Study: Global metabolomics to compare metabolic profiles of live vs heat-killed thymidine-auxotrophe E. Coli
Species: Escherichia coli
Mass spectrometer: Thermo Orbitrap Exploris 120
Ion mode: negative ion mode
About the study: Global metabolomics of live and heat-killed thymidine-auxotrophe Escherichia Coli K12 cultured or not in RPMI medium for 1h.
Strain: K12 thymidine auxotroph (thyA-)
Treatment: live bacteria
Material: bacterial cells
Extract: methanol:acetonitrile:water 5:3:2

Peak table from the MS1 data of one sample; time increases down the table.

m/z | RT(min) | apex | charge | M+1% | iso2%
652.519 | 2.56 | 1.0e5 | - | - | -
77.053 | 2.56 | 5.0e5 | - | - | -
509.387 | 2.56 | 3.7e5 | - | - | -
516.284 | 2.56 | 3.6e5 | - | - | -
455.279 | 2.56 | 3.5e5 | - | - | -
492.346 | 2.56 | 2.4e5 | - | - | -
77.164 | 2.56 | 1.9e5 | - | - | -
127.341 | 2.56 | 1.8e5 | - | - | -
618.485 | 2.56 | 1.7e5 | - | - | -
372.294 | 2.56 | 1.6e5 | - | - | -
721.612 | 2.56 | 1.4e5 | - | - | -
365.236 | 2.56 | 1.3e5 | - | - | -
703.512 | 2.56 | 1.3e5 | - | - | -
691.398 | 2.57 | 4.4e5 | 1 | 42 | -
97.328 | 2.57 | 2.1e5 | - | - | -
592.336 | 2.57 | 1.3e5 | - | - | -
149.994 | 2.57 | 1.2e5 | - | - | -
99.926 | 2.57 | 1.2e5 | - | - | -
387.294 | 2.57 | 1.0e5 | - | - | -
72.607 | 2.57 | 9.3e4 | - | - | -
777.445 | 2.57 | 3.9e5 | - | - | -
146.997 | 2.57 | 2.5e5 | - | - | -
121.030 | 2.57 | 1.8e5 | - | - | -
94.981 | 2.57 | 1.6e5 | - | - | -
160.868 | 2.58 | 2.5e5 | - | - | -
501.248 | 2.58 | 1.7e5 | - | - | -
419.133 | 2.58 | 1.5e5 | - | - | -
819.412 | 2.58 | 7.0e5 | 1 | 67 | -
80.166 | 2.58 | 6.8e5 | - | - | -
179.873 | 2.58 | 5.4e5 | - | - | -
180.124 | 2.58 | 2.5e5 | - | - | -
402.144 | 2.58 | 1.6e5 | - | - | -
147.019 | 2.58 | 1.6e5 | - | - | -
509.342 | 2.59 | 3.6e5 | - | - | -
483.328 | 2.59 | 3.5e5 | - | - | -
393.312 | 2.59 | 1.1e5 | - | - | -
517.278 | 2.59 | 5.7e5 | - | - | -
251.096 | 2.59 | 3.0e5 | - | - | -
97.328 | 2.59 | 2.2e5 | - | - | -
389.284 | 2.59 | 1.9e5 | - | - | -
492.192 | 2.59 | 1.6e5 | - | - | -
347.262 | 2.59 | 1.1e5 | - | - | -
494.190 | 2.59 | 9.8e4 | - | - | -
82.946 | 2.59 | 6.5e5 | - | - | -
91.317 | 2.59 | 4.2e5 | - | - | -
509.385 | 2.59 | 3.7e5 | - | - | -
499.250 | 2.59 | 3.3e5 | - | - | -
422.149 | 2.59 | 2.2e5 | - | - | -
411.288 | 2.59 | 1.7e5 | - | - | -
91.816 | 2.59 | 1.6e5 | - | - | -
389.326 | 2.60 | 3.9e5 | - | - | -
202.970 | 2.60 | 2.7e5 | - | - | -
241.217 | 2.60 | 1.8e5 | - | - | -
65.014 | 2.60 | 1.7e5 | - | - | -
370.269 | 2.60 | 1.4e5 | - | - | -
778.449 | 2.60 | 1.4e5 | - | - | -
538.397 | 2.60 | 1.3e5 | - | - | -
581.372 | 2.60 | 1.2e5 | - | - | -
144.041 | 2.60 | 9.1e4 | - | - | -
118.016 | 2.61 | 8.5e4 | - | - | -
91.317 | 2.61 | 3.8e5 | - | - | -
482.334 | 2.61 | 2.9e5 | - | - | -
389.288 | 2.61 | 2.2e5 | - | - | -
439.302 | 2.61 | 1.6e5 | - | - | -
178.067 | 2.61 | 1.2e5 | - | - | -
311.981 | 2.61 | 9.7e4 | - | - | -
629.368 | 2.62 | 2.2e5 | - | - | -
566.248 | 2.62 | 1.9e5 | - | - | -
171.832 | 2.62 | 1.7e5 | - | - | -
641.573 | 2.62 | 1.7e5 | - | - | -
526.203 | 2.62 | 1.2e5 | - | - | -
581.186 | 2.62 | 1.1e5 | - | - | -
362.282 | 2.62 | 1.9e5 | - | - | -
72.993 | 2.62 | 1.5e5 | - | - | -
256.236 | 2.62 | 1.2e5 | - | - | -
180.034 | 2.62 | 1.2e5 | - | - | -
754.551 | 2.62 | 1.1e5 | - | - | -
618.484 | 2.62 | 1.1e5 | - | - | -
268.059 | 2.62 | 7.9e4 | - | - | -
394.300 | 2.63 | 3.2e5 | - | - | -
443.222 | 2.63 | 2.2e5 | - | - | -
555.858 | 2.63 | 2.2e5 | - | - | -
127.341 | 2.63 | 1.7e5 | - | - | -
539.390 | 2.63 | 1.6e5 | - | - | -
546.240 | 2.63 | 1.4e5 | - | - | -
675.480 | 2.63 | 1.1e5 | - | - | -
481.115 | 2.63 | 1.1e5 | - | - | -
82.293 | 2.63 | 8.2e4 | - | - | -
481.302 | 2.63 | 1.1e5 | - | - | -
724.622 | 2.63 | 9.5e4 | - | - | -
506.208 | 2.64 | 1.6e5 | - | - | -
382.263 | 2.64 | 1.5e5 | - | - | -
91.567 | 2.64 | 9.0e4 | - | - | -
761.497 | 2.64 | 8.8e4 | - | - | -
369.241 | 2.64 | 2.4e5 | - | - | -
564.344 | 2.64 | 1.9e5 | - | - | -
703.594 | 2.64 | 1.7e5 | - | - | -
286.969 | 2.64 | 1.6e5 | - | - | -
411.234 | 2.64 | 1.4e5 | - | - | -
631.435 | 2.64 | 1.3e5 | - | - | -
818.489 | 2.64 | 2.9e5 | 1 | 51 | 37
248.973 | 2.64 | 2.3e5 | - | - | -
734.436 | 2.64 | 1.7e5 | - | - | -
128.035 | 2.64 | 1.4e5 | - | - | -
668.316 | 2.65 | 1.3e5 | - | - | -
118.933 | 2.65 | 1.1e5 | - | - | -
208.935 | 2.65 | 9.3e4 | - | - | -
726.588 | 2.65 | 2.9e5 | - | - | -
138.890 | 2.65 | 1.4e5 | - | - | -
118.016 | 2.65 | 1.1e5 | - | - | -
116.972 | 2.65 | 8.5e4 | - | - | -
725.585 | 2.66 | 2.4e5 | - | - | -
521.387 | 2.66 | 1.1e5 | - | - | -
447.245 | 2.66 | 3.0e5 | - | - | -
657.450 | 2.66 | 2.5e5 | 1 | 56 | -
529.297 | 2.66 | 1.3e5 | - | - | -
683.551 | 2.66 | 9.5e4 | - | - | -
522.221 | 2.67 | 1.9e5 | - | - | -
749.634 | 2.67 | 1.6e5 | - | - | -
604.354 | 2.67 | 1.2e5 | - | - | -
298.156 | 2.67 | 1.2e5 | - | - | -
365.229 | 2.67 | 1.0e5 | - | - | -
91.317 | 2.67 | 3.5e5 | - | - | -
527.254 | 2.67 | 2.3e5 | - | - | -
701.539 | 2.67 | 1.8e5 | - | - | -
534.354 | 2.67 | 1.5e5 | - | - | -
547.235 | 2.67 | 1.5e5 | - | - | -
116.934 | 2.67 | 1.2e5 | - | - | -
75.009 | 2.67 | 1.1e5 | - | - | -
704.592 | 2.67 | 1.1e5 | - | - | -
110.811 | 2.67 | 1.1e5 | - | - | -
403.325 | 2.68 | 1.7e5 | - | - | -
91.816 | 2.68 | 1.3e5 | - | - | -
731.487 | 2.68 | 1.3e5 | - | - | -
701.147 | 2.68 | 1.2e5 | - | - | -
108.902 | 2.68 | 1.2e5 | - | - | -
661.359 | 2.68 | 1.2e5 | - | - | -
126.905 | 2.68 | 1.1e5 | - | - | -
515.362 | 2.68 | 1.1e5 | - | - | -
417.172 | 2.68 | 1.1e5 | - | - | -
277.057 | 2.68 | 1.1e5 | - | - | -
365.298 | 2.68 | 9.1e4 | - | - | -
365.284 | 2.68 | 2.9e5 | - | - | -
299.259 | 2.68 | 2.1e5 | - | - | -
97.328 | 2.68 | 1.7e5 | - | - | -
489.265 | 2.68 | 1.2e5 | - | - | -
343.041 | 2.68 | 6.9e4 | - | - | -
82.293 | 2.68 | 6.2e4 | - | - | -
338.237 | 2.68 | 1.8e5 | - | - | -
752.644 | 2.68 | 1.7e5 | - | - | -
335.236 | 2.68 | 1.6e5 | - | - | -
451.292 | 2.68 | 1.1e5 | - | - | -
473.271 | 2.68 | 9.1e4 | - | - | -
739.514 | 2.68 | 8.3e4 | - | - | -
583.513 | 2.69 | 4.0e5 | - | - | -
742.539 | 2.69 | 2.2e5 | - | - | -
714.428 | 2.69 | 1.2e5 | - | - | -
94.981 | 2.69 | 1.1e5 | - | - | -
505.206 | 2.69 | 5.4e5 | - | - | -
525.201 | 2.69 | 2.8e5 | - | - | -
667.314 | 2.69 | 2.4e5 | - | - | -
127.341 | 2.69 | 1.7e5 | - | - | -
65.482 | 2.69 | 1.6e5 | - | - | -
715.511 | 2.69 | 1.4e5 | - | - | -
389.293 | 2.70 | 3.4e5 | - | - | -
594.376 | 2.70 | 2.8e5 | - | - | -
722.575 | 2.70 | 2.0e5 | - | - | -
703.512 | 2.70 | 1.9e5 | - | - | -
539.390 | 2.70 | 1.5e5 | - | - | -
88.004 | 2.70 | 1.4e5 | - | - | -
719.565 | 2.70 | 1.4e5 | - | - | -
724.622 | 2.70 | 1.3e5 | - | - | -
791.403 | 2.70 | 1.0e5 | - | - | -
838.554 | 2.70 | 9.6e4 | - | - | -
327.180 | 2.70 | 7.3e4 | - | - | -
723.578 | 2.70 | 2.4e5 | - | - | -
584.516 | 2.70 | 2.2e5 | - | - | -
365.290 | 2.70 | 1.8e5 | - | - | -
429.245 | 2.70 | 1.4e5 | - | - | -
469.293 | 2.70 | 1.3e5 | - | - | -
341.181 | 2.70 | 1.0e5 | - | - | -
687.480 | 2.71 | 5.0e5 | - | - | -
701.496 | 2.71 | 4.1e5 | - | - | -
127.341 | 2.71 | 1.8e5 | - | - | -
311.981 | 2.71 | 1.2e5 | - | - | -
581.372 | 2.71 | 1.1e5 | - | - | -
192.083 | 2.71 | 1.1e5 | - | - | -
717.527 | 2.71 | 1.0e5 | - | - | -
526.203 | 2.71 | 9.4e4 | - | - | -
187.098 | 2.71 | 1.4e5 | - | - | -
343.177 | 2.71 | 1.2e5 | - | - | -
174.042 | 2.71 | 1.2e5 | - | - | -
724.582 | 2.72 | 2.2e5 | - | - | -
121.030 | 2.72 | 1.7e5 | - | - | -
344.170 | 2.72 | 1.6e5 | - | - | -
720.569 | 2.72 | 1.5e5 | - | - | -
96.922 | 2.72 | 1.4e5 | - | - | -
103.040 | 2.72 | 8.2e4 | - | - | -
277.058 | 2.72 | 8.1e4 | - | - | -
261.985 | 2.72 | 1.7e5 | - | - | -
